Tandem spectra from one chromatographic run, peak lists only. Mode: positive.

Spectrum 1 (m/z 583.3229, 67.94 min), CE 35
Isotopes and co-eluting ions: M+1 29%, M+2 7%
> 33 %: 567.2717 | 8–33 %: 343.3403 363.2378 551.4263 566.2364 | ≤ 8 %: 342.3567 461.2242 514.2767 549.6380 567.9673

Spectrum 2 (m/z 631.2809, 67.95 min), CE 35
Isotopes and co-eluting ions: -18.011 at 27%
> 33 %: 581.3866 599.3024 613.2844 | 8–33 %: 478.2813 538.5936 595.3560 612.4458 | ≤ 8 %: 434.4296 518.0496 546.2547

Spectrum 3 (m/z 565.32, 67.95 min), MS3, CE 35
> 33 %: 341.3686 | ≤ 8 %: 547.3161

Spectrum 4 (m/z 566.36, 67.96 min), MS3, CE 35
> 33 %: 341.3693 342.4107

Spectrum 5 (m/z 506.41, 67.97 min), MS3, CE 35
> 33 %: 447.3514

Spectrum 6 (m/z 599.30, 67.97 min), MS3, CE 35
> 33 %: 476.3243 | 8–33 %: 312.8527 494.3738 582.4057 | ≤ 8 %: 287.2378 297.4070 430.4659 431.5565 580.8212 581.6502

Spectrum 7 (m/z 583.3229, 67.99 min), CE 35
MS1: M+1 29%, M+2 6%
> 33 %: 565.2695 566.3527 | 8–33 %: 341.3774 342.3455 | ≤ 8 %: 297.1888

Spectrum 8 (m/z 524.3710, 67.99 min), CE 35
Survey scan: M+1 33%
> 33 %: 506.5056 | 8–33 %: 184.0309

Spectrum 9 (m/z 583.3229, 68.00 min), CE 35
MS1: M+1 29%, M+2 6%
> 33 %: 566.2896 567.3972 | 8–33 %: 343.4036 | ≤ 8 %: 361.2148 514.3493 575.4888

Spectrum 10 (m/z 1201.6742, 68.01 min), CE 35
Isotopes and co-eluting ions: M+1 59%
> 33 %: 778.3933 879.2205 1093.2994 | 8–33 %: 633.1886 765.3048 842.2434 905.1261

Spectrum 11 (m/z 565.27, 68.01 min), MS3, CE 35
> 33 %: 341.4088

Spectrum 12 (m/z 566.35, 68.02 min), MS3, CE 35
> 33 %: 341.3373 342.4450 | 8–33 %: 548.1454 | ≤ 8 %: 171.7917

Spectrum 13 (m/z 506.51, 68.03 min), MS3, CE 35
> 33 %: 447.2828 | ≤ 8 %: 323.4824 430.8781

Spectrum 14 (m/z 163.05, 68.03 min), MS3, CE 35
> 33 %: 106.9910 134.9922 | 8–33 %: 103.0021 120.9810 130.8781 | ≤ 8 %: 117.0031 145.0109 147.9807

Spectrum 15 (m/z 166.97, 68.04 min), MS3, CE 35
> 33 %: 106.9050 | ≤ 8 %: 124.0452 138.7908

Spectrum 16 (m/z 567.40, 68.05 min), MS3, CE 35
> 33 %: 342.5027 343.4542 | 8–33 %: 232.0227 341.3403 506.3721 | ≤ 8 %: 301.1680 386.2692 387.2094 423.2943 549.4000

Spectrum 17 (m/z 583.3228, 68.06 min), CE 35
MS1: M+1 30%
> 33 %: 341.4194 565.2592

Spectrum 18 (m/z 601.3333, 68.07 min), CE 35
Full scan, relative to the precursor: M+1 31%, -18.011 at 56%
> 33 %: 585.3388 594.0886 | 8–33 %: 359.2802 423.7131 448.6880 540.3437 557.2379 566.4209 568.4922 570.3554

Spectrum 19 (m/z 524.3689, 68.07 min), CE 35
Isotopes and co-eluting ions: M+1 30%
> 33 %: 506.4155 | 8–33 %: 184.0204

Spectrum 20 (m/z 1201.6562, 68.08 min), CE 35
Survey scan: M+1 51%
> 33 %: 636.9705 702.3578 767.9935 859.6996 1146.7328 | 8–33 %: 912.9266

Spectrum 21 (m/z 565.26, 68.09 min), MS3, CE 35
> 33 %: 341.3657

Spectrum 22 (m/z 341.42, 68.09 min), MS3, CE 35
> 33 %: 97.2324 123.0318 137.0096 267.5527 285.2875 | 8–33 %: 110.9823 179.0729 215.0429 229.1287 323.0891

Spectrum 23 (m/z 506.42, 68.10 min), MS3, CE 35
> 33 %: 447.3018 | ≤ 8 %: 163.2301 435.7862 462.5313

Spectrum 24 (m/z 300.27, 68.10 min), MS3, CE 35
> 33 %: 270.4999 282.2820 | 8–33 %: 100.5176 221.4150 253.4662 265.4889 | ≤ 8 %: 196.8737

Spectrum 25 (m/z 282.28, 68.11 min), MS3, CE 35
> 33 %: 264.3090 | 8–33 %: 120.9287 123.0139 135.2029 198.4594 252.6532 265.0842 | ≤ 8 %: 84.7423

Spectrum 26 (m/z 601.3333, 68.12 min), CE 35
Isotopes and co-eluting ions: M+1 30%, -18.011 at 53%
> 33 %: 582.4333 583.3950 | 8–33 %: 539.0807 555.0514 556.5110 558.3389 572.3536 591.9826 | ≤ 8 %: 404.1641 565.3520

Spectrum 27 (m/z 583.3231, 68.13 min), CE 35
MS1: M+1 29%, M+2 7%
> 33 %: 341.4170 565.2708 | 8–33 %: 297.1660 | ≤ 8 %: 299.1612

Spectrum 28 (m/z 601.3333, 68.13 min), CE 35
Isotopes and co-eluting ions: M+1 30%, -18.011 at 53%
> 33 %: 567.3901 585.2961 587.8911 593.2883 | 8–33 %: 341.3887 456.8564 528.4606 539.3216 544.2491 573.1571

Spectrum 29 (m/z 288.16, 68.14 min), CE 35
> 33 %: 203.0260

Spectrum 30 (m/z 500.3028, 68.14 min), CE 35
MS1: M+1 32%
> 33 %: 464.2761 482.2762

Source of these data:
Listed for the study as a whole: food metagenome, blank sample
Acquired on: LTQ-FT (Thermo Fisher Scientific)
This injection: food: Pork sausage Vienna; organism: food metagenome
Dataset: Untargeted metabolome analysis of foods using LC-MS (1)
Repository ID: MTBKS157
